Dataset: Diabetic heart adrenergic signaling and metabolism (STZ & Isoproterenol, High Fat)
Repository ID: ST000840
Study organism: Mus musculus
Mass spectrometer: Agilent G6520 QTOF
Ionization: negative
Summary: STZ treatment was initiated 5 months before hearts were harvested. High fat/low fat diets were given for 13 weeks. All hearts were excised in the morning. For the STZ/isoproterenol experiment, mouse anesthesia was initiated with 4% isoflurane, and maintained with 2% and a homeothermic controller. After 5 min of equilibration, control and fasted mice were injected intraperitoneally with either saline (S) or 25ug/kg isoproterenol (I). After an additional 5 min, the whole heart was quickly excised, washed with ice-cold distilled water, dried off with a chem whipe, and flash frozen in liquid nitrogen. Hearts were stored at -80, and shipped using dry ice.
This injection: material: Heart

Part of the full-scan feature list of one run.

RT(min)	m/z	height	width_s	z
18.66	197.958	7.3e2	10	-
18.66	1015.993	6.3e2	138	-
18.66	330.921	6.3e2	30	-
18.66	141.017	5.6e2	13	-
18.67	155.947	1.1e3	24	-
18.67	260.919	7.9e2	63	-
18.67	442.867	6.0e2	15	-
18.69	396.866	1.1e3	43	-
18.69	156.949	9.9e2	9	-
18.69	352.856	8.1e2	5	-
18.69	217.098	6.4e2	10	-
18.69	278.154	6.0e2	7	-
18.71	309.102	1.2e3	20	-
18.71	263.006	1.0e3	14	-
18.71	160.842	9.9e2	6	-
18.71	459.307	7.8e2	17	-
18.71	260.923	7.6e2	10	-
18.71	327.020	7.5e2	19	-
18.71	219.847	7.3e2	10	-
18.71	177.040	7.0e2	18	-
18.71	339.033	5.8e2	10	-
18.72	958.238	6.2e2	12	-
18.74	297.824	1.2e3	113	-
18.74	416.275	7.7e2	27	-
18.74	318.884	6.7e2	8	-
18.74	347.208	6.6e2	12	-
18.76	147.029	1.1e3	5	-
18.76	145.050	1.1e3	8	-
18.76	209.934	1.0e3	5	-
18.76	225.067	9.0e2	7	-
18.76	365.226	8.7e2	6	-
18.76	572.079	6.2e2	6	-
18.77	176.902	9.3e2	10	-
18.77	423.277	9.2e2	18	-
18.77	432.270	6.3e2	11	-
18.79	581.366	1.1e3	4	-
18.79	116.029	8.6e2	7	-
18.79	635.365	7.6e2	18	-
18.79	217.109	7.5e2	4	-
18.79	459.303	7.0e2	8	-
18.82	462.279	1.2e3	8	-
18.82	299.828	7.5e2	7	-
18.82	693.974	6.8e2	134	-
18.82	475.300	6.6e2	13	-
18.82	275.116	6.4e2	6	-
18.86	603.970	1.0e3	13	-
18.86	617.359	6.9e2	11	-
18.87	238.003	1.1e3	8	-
18.87	155.962	9.8e2	5	-
18.87	491.275	7.8e2	15	-
18.87	396.970	6.8e2	5	-
18.87	118.032	6.6e2	5	-
18.87	444.252	6.2e2	16	-
18.87	294.902	6.2e2	8	-
18.89	275.235	1.2e3	6	-
18.89	390.269	1.2e3	5	1
18.89	156.960	1.1e3	7	-
18.89	257.939	1.1e3	6	-
18.89	116.973	1.0e3	5	-
18.89	581.373	9.9e2	12	-
18.89	473.289	8.8e2	12	-
18.89	176.056	8.2e2	9	-
18.89	162.851	6.5e2	7	-
18.89	418.245	6.2e2	13	-
18.89	365.244	5.9e2	8	-
18.91	136.037	9.4e2	6	-
18.91	364.250	7.0e2	10	-
18.91	501.278	6.8e2	8	-
18.91	257.832	6.0e2	5	-
18.92	435.297	1.2e3	7	-
18.92	392.957	1.1e3	8	-
18.92	432.278	6.1e2	6	-
18.92	160.852	6.1e2	9	-
18.94	416.280	7.5e2	11	-
18.94	475.309	6.5e2	6	-
18.94	299.834	5.6e2	6	-
18.96	297.833	8.0e2	9	-
18.96	477.283	7.6e2	12	-
18.96	542.079	5.8e2	7	-
18.97	505.295	6.3e2	6	-
18.99	260.928	7.0e2	10	-
18.99	678.101	6.9e2	4	-
19.01	696.142	9.8e2	8	-
19.02	283.270	7.1e2	6	-
19.02	465.254	6.6e2	17	-
19.02	219.847	6.5e2	15	-
19.02	120.039	6.4e2	16	-
19.02	255.826	6.0e2	7	-
19.02	475.300	5.9e2	10	-
19.04	289.910	1.0e3	6	-
19.04	209.936	8.8e2	25	-
19.04	450.316	7.6e2	5	-
19.04	160.843	6.8e2	14	-
19.04	136.894	6.6e2	14	-
19.04	257.820	5.7e2	8	-
19.06	698.127	1.1e3	10	-
19.06	476.334	8.9e2	51	-
19.06	290.911	8.5e2	10	-
19.06	365.893	7.8e2	10	-
19.06	364.243	6.0e2	10	-
